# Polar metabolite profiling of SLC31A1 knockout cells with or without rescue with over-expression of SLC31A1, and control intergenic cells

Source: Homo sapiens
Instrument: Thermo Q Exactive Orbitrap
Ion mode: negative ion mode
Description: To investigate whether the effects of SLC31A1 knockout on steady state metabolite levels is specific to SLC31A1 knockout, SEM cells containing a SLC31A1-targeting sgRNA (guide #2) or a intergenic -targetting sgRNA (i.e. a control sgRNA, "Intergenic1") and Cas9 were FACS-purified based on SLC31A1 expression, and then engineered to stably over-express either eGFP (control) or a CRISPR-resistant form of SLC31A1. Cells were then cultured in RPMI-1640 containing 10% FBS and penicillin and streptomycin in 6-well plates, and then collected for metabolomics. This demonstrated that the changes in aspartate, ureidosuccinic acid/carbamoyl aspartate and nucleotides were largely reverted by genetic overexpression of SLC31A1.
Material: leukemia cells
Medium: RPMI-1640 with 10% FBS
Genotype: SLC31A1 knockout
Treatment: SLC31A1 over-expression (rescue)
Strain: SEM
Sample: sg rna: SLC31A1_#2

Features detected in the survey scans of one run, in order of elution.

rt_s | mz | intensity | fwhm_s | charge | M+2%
726 | 396.971 | 4.7e5 | 15 | - | -
726 | 272.936 | 4.5e5 | 11 | - | -
726 | 111.020 | 4.4e5 | 23 | - | -
726 | 292.887 | 4.0e5 | 12 | 1 | -
726 | 88.993 | 3.7e5 | 5 | - | -
726 | 368.923 | 3.1e5 | 8 | - | -
726 | 522.942 | 3.1e5 | 13 | - | -
727 | 366.927 | 2.7e6 | 11 | - | -
727 | 347.920 | 3.4e5 | 13 | - | -
728 | 442.018 | 1.4e6 | 12 | 1 | 5
728 | 290.947 | 1.2e6 | 13 | - | -
728 | 369.048 | 7.8e5 | 17 | - | -
728 | 314.946 | 7.2e5 | 13 | - | -
728 | 304.924 | 6.0e5 | 15 | - | -
728 | 313.950 | 5.3e5 | 8 | - | -
728 | 392.924 | 4.8e5 | 10 | 1 | -
728 | 493.947 | 4.0e5 | 7 | 2 | -
728 | 444.905 | 2.6e5 | 10 | 1 | 28
728 | 368.052 | 2.5e5 | 14 | - | -
729 | 351.038 | 2.7e6 | 13 | - | -
729 | 129.019 | 2.6e6 | 6 | - | -
729 | 251.962 | 2.5e6 | 13 | 2 | -
729 | 133.014 | 2.0e6 | 23 | 1 | -
729 | 216.992 | 2.6e5 | 345 | - | -
730 | 350.042 | 6.9e5 | 13 | - | -
731 | 272.919 | 4.5e5 | 6 | - | -
731 | 154.003 | 3.8e5 | 18 | - | -
731 | 352.041 | 3.5e5 | 13 | 1 | -
731 | 333.027 | 3.5e5 | 19 | - | -
731 | 236.013 | 3.4e5 | 11 | - | -
731 | 331.993 | 3.4e5 | 5 | - | -
731 | 287.005 | 3.2e5 | 11 | - | -
731 | 194.941 | 3.0e5 | 6 | - | -
731 | 470.902 | 2.7e5 | 12 | - | -
731 | 526.912 | 2.6e5 | 11 | 1 | -
732 | 196.885 | 2.3e6 | 10 | - | -
732 | 171.911 | 1.5e6 | 11 | - | -
732 | 231.015 | 1.0e6 | 11 | - | -
732 | 96.977 | 1.0e6 | 13 | - | -
732 | 252.915 | 6.0e5 | 6 | - | -
732 | 134.895 | 4.8e5 | 50 | - | -
732 | 118.942 | 4.4e5 | 11 | - | -
732 | 302.966 | 4.3e5 | 6 | - | -
732 | 98.956 | 4.2e5 | 8 | - | -
732 | 138.971 | 3.8e5 | 11 | - | -
732 | 251.867 | 3.7e5 | 6 | - | -
732 | 98.967 | 3.6e5 | 159 | - | -
732 | 276.987 | 2.5e5 | 26 | - | -
732 | 197.885 | 2.5e5 | 6 | - | -
734 | 259.839 | 2.5e5 | 5 | - | -
734 | 492.933 | 2.8e6 | 8 | 1 | 17
734 | 138.020 | 1.9e6 | 74 | - | -
734 | 116.983 | 1.4e6 | 21 | - | -
734 | 193.035 | 7.3e5 | 15 | - | -
734 | 197.996 | 5.4e5 | 15 | - | -
734 | 290.968 | 5.1e5 | 11 | - | -
734 | 216.909 | 4.4e5 | 10 | - | -
734 | 170.993 | 4.0e5 | 11 | - | -
734 | 345.927 | 4.0e5 | 10 | 1 | -
734 | 379.033 | 3.7e5 | 6 | - | -
734 | 245.971 | 3.1e5 | 43 | - | -
734 | 221.030 | 2.6e5 | 11 | - | -
734 | 174.937 | 2.6e5 | 8 | - | -
735 | 353.899 | 2.6e5 | 5 | - | -
736 | 338.989 | 1.7e6 | 17 | 1 | 20
736 | 85.029 | 1.2e6 | 11 | - | -
736 | 184.955 | 8.1e5 | 11 | - | -
736 | 117.997 | 6.2e5 | 11 | - | -
736 | 94.982 | 5.9e5 | 5 | - | -
736 | 153.990 | 5.0e5 | 10 | - | -
736 | 279.036 | 2.9e5 | 12 | - | -
736 | 451.949 | 2.5e5 | 13 | - | -
737 | 371.975 | 3.2e6 | 15 | - | -
737 | 293.997 | 2.6e6 | 15 | - | -
737 | 191.011 | 5.2e5 | 11 | - | -
738 | 273.942 | 2.7e5 | 13 | - | -
739 | 186.004 | 9.3e5 | 16 | - | -
739 | 142.015 | 5.5e5 | 16 | - | -
739 | 169.008 | 3.9e5 | 358 | - | -
739 | 217.016 | 2.8e5 | 15 | - | -
739 | 449.952 | 2.8e5 | 10 | - | -
740 | 450.949 | 1.3e6 | 11 | - | -
740 | 153.991 | 5.9e5 | 15 | - | -
740 | 154.003 | 4.5e5 | 18 | - | -
740 | 175.025 | 3.9e5 | 16 | - | -
740 | 333.019 | 2.9e5 | 29 | - | -
740 | 204.051 | 2.7e5 | 11 | - | -
744 | 494.891 | 2.0e6 | 28 | 1 | 11
744 | 251.470 | 2.0e6 | 12 | - | -
744 | 503.946 | 1.5e6 | 12 | 1 | -
744 | 205.035 | 7.8e5 | 13 | - | -
744 | 232.925 | 4.9e5 | 6 | - | -
744 | 216.981 | 3.9e5 | 13 | - | -
744 | 295.996 | 3.4e5 | 16 | - | -
744 | 143.916 | 3.3e5 | 31 | - | -
744 | 163.113 | 3.1e5 | 397 | - | -
744 | 319.031 | 2.5e5 | 18 | - | -
745 | 280.978 | 5.9e5 | 15 | - | -
745 | 207.014 | 2.4e6 | 13 | 1 | -
745 | 177.004 | 9.4e5 | 23 | - | -
